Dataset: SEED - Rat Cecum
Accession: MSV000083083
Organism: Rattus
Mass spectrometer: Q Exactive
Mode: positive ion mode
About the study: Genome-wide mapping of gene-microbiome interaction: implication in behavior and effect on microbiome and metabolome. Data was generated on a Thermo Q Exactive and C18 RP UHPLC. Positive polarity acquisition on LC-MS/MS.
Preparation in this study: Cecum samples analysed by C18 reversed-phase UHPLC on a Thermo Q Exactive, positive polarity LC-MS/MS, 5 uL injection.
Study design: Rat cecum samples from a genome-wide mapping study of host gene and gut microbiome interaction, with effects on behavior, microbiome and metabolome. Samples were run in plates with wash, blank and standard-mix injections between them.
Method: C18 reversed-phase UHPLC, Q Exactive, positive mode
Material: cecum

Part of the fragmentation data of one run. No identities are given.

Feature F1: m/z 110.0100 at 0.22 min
68.9825|192
82.0139|100
86.9928|424
87.0040|70
87.9935|31
100.0243|517
101.0251|42
105.0033|999
106.0040|77

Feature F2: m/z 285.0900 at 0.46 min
55.0547|72
70.0655|99
84.0810|112
98.0968|56
101.0596|66
103.8562|60
139.9151|52
186.0775|59
207.9026|53
267.1326|64
285.0940|999

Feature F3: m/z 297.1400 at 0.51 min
76.9005|77
84.0808|148
192.1019|999
195.8513|87
198.0767|93
217.1051|103
280.1197|105

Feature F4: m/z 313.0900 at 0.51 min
70.0650|55
84.0812|89
190.1091|85
212.0932|335
313.0893|999

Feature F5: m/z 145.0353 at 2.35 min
62.9295|50
84.9598|31
97.0074|80
103.9553|26
104.0085|31
121.9661|207
122.0192|999
128.0493|37

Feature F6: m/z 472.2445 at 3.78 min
86.0965|76
180.1015|999
303.1692|231
347.1596|253

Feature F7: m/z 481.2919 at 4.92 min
52.0068|40
75.0266|111
81.8702|49
85.8850|50
208.8644|51
281.7619|61
407.4600|65
481.2888|999

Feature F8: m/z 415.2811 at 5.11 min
414.2691|260
415.2810|999

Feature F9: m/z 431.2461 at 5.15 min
98.1094|45
161.1340|49
411.2422|48
413.2364|291
413.3113|53
414.2455|53
414.3023|205
431.2472|999

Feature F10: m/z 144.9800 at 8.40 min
62.9294|206
103.9555|143
121.9660|999
144.9820|31

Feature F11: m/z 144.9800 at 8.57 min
62.9294|205
103.9555|144
121.9660|999
144.9820|30

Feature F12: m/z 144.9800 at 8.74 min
62.9294|195
103.9555|145
121.9660|999
144.9820|29

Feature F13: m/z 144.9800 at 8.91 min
62.9294|196
103.9555|141
121.9660|999
144.9820|33

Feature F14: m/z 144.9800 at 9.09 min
62.9294|209
103.9555|137
121.9660|999
144.9820|35

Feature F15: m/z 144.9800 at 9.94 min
62.9294|199
103.9555|117
121.9660|999
144.9823|35

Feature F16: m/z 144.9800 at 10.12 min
62.9294|219
103.9556|111
121.9660|999
144.9822|31

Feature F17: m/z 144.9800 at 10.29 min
62.9294|203
103.9555|140
121.9660|999
144.9820|35

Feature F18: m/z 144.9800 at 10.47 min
62.9294|179
103.9555|136
121.9661|999
144.9820|33

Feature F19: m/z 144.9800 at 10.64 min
62.9294|166
103.9555|116
121.9660|999
144.9820|33

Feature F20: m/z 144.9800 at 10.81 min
62.9294|196
103.9554|132
121.9660|999
144.9820|34

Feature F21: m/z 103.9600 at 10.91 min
62.9294|999
81.3723|22
90.7212|26
96.4064|22
99.4023|22

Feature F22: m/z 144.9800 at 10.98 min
62.9294|203
103.9554|126
121.9660|999
144.9820|38

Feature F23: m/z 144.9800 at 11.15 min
62.9294|206
103.9555|134
121.9660|999
144.9820|36

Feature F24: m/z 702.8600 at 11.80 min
90.9766|534
158.9642|601
226.9516|999
294.9390|26
362.9255|126

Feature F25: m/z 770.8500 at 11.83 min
72.0641|49
90.9767|713
106.8722|51
158.9640|603
226.9515|999
281.0206|49
362.9250|100
